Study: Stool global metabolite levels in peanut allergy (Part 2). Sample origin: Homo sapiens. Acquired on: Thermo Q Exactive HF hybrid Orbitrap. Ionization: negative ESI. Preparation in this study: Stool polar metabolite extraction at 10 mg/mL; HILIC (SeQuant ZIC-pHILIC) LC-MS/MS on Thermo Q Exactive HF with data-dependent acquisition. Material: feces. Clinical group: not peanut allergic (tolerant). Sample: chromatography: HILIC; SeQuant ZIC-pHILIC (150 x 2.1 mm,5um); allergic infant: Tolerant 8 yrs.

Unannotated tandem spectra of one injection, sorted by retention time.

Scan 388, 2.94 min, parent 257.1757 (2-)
257.176,15|145.050,4|127.039,5|83.049,100|81.034,21

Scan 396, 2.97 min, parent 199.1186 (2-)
199.170,100

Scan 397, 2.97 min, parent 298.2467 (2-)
298.247,100|296.260,10|280.265,1|268.264,1|254.252,1|211.076,1|184.015,3|183.011,3|93.033,1|79.956,2

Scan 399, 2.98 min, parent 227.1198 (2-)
227.120,100|96.959,26

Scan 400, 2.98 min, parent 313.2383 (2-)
313.240,100|295.228,7|277.218,1|239.238,5|201.113,5|199.134,2|185.006,4|183.139,6|130.086,1|129.091,3|119.049,1|99.081,2|96.959,3|79.956,2

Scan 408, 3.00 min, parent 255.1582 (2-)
255.234,100

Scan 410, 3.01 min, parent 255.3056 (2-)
255.234,100

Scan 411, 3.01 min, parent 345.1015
345.102,100|301.254,2|119.049,1|96.959,34|79.956,2

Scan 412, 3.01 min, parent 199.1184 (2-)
199.170,100

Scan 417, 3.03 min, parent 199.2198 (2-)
199.170,100

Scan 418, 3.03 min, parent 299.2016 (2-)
299.260,100|299.205,9

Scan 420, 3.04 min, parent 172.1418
172.142,100

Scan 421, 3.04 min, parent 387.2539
387.255,100|69.034,1

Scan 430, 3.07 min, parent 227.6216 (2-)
227.622,100|96.959,22|79.956,2

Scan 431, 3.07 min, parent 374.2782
374.280,100|300.323,1|79.956,1

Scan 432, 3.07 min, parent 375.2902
375.291,100|331.229,1|79.956,1

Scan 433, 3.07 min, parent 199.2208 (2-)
199.170,100

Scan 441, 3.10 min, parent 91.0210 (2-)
93.000,69|91.021,18|75.961,5|74.990,100|59.966,11|59.013,2

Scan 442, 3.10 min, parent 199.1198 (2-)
199.170,100

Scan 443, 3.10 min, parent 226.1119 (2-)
226.112,100|204.597,1|96.959,28|79.956,3

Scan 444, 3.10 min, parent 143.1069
143.107,100|107.877,1

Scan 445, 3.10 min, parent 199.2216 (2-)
199.170,100

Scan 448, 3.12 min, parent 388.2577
388.258,100|300.329,1|79.956,1

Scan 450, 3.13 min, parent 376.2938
376.295,100|228.172,1|164.071,1|130.086,1|116.070,1|79.956,1

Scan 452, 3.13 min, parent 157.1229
157.123,100|155.000,1|132.893,1|77.015,1

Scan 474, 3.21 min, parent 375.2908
375.291,100|79.956,1

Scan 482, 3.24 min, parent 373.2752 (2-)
373.275,100|343.046,1|133.028,1

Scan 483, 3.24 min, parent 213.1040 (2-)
382.219,41|368.200,5|367.196,56|301.148,24|300.373,11|300.139,5|299.135,4|288.138,5|287.132,35|286.124,8|273.118,38|233.084,7|220.338,4|219.069,14|213.106,100|183.691,5|141.102,21|133.296,4|121.787,5|113.095,5|107.885,4|107.049,5|96.959,74|96.229,5|95.951,67|93.033,16|83.566,4|79.956,60

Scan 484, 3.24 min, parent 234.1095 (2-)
371.261,2|327.128,2|234.110,100|190.087,1|164.071,3|147.044,1|96.959,19|79.956,2

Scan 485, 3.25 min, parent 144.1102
144.110,100

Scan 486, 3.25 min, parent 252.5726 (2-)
425.189,7|262.112,26|252.573,100|243.034,2|106.980,4|80.964,5|79.956,72

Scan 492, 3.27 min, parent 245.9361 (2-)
263.116,2|262.112,2|245.936,4|165.979,100|134.006,14|96.959,3|79.956,11|57.975,5

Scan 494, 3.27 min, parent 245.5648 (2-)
262.112,22|245.565,100|229.018,8|220.065,1|165.979,50|149.060,5|134.006,7|106.980,3|96.959,1|80.964,4|79.956,53|57.975,1

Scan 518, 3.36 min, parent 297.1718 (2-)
343.163,1|297.172,100|292.174,1|291.172,11|259.182,12|257.167,1|247.183,1|234.630,2|219.150,1|191.035,1|166.086,1|165.103,1|134.097,9|125.079,1|124.076,6|122.096,1|120.081,1|107.049,1|94.065,1|75.008,1|59.013,2

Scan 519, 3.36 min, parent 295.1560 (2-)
297.161,3|295.156,100|291.173,9|289.157,17|287.141,13|273.161,4|259.182,6|257.167,28|256.157,5|255.150,20|253.171,32|245.167,9|243.150,5|241.135,7|232.614,28|223.124,4|166.086,4|134.097,4|124.076,94|123.068,22|122.060,4|120.081,32|109.052,4|97.016,6|96.081,3|95.036,3|94.065,4|94.029,3

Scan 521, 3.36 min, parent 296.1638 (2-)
468.250,12|467.244,20|424.261,14|423.251,4|380.270,4|379.263,4|343.165,9|342.159,40|296.164,100|291.172,21|289.156,10|287.140,5|259.182,14|257.166,21|255.187,5|247.183,4|245.167,7|233.622,7|227.622,4|166.087,4|134.097,10|124.076,80|123.068,3|122.097,4|120.081,16|97.016,3|94.065,4|59.013,4

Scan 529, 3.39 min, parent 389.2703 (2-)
389.271,100

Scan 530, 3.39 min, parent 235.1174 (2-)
373.275,1|329.144,1|235.118,100|96.959,19|95.951,1|79.956,3

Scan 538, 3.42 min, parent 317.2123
317.213,100|96.959,1|79.956,1

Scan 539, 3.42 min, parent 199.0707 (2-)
163.076,10|93.034,100|79.956,35

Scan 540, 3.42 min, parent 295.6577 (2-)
468.250,10|467.242,17|424.263,12|423.247,7|379.262,8|343.166,8|342.157,44|341.152,15|295.658,64|291.172,19|289.157,15|259.182,10|258.170,8|257.166,22|256.154,8|255.151,7|254.175,7|253.172,9|245.165,6|233.622,8|233.116,14|232.613,6|134.097,9|125.080,11|124.076,100|123.068,15|120.081,25|97.016,6

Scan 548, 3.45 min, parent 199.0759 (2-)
199.076,100|163.076,10|93.034,76|79.956,33

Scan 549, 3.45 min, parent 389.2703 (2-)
389.271,100

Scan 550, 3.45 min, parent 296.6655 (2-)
469.253,7|468.248,13|467.245,5|425.265,11|424.260,5|380.267,4|343.163,18|342.160,13|296.666,100|292.175,8|291.172,13|290.160,4|289.157,5|260.186,7|259.182,10|258.170,10|257.166,10|255.187,3|246.170,3|245.166,4|234.124,6|166.086,3|134.097,10|125.079,14|124.076,57|120.081,9|95.036,3|59.013,4

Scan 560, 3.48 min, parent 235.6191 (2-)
374.279,1|330.148,1|235.619,100|98.955,1|96.959,18|95.951,1|79.956,2

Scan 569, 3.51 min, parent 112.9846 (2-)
112.985,6|68.995,100

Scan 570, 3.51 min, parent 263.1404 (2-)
263.138,100|219.141,2|202.124,2|164.071,1|147.045,3|127.087,10|116.071,10|115.087,7|96.959,8|95.951,1|91.054,2|79.956,2

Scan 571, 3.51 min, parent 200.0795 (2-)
200.080,100|163.076,4|156.102,4|156.048,1|130.087,2|128.107,2|116.071,4|96.959,1|94.037,31|93.034,39|81.952,9|79.956,9

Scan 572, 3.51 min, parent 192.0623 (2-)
305.172,3|304.169,24|229.018,9|192.062,93|175.076,4|155.107,12|149.060,26|121.065,3|79.956,100

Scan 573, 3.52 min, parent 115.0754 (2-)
132.877,1|115.076,100|68.995,6

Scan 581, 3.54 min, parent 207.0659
207.066,100|163.076,48|163.042,1|161.060,2|135.045,1|122.036,11|109.028,2|96.959,3|80.964,1|79.956,13
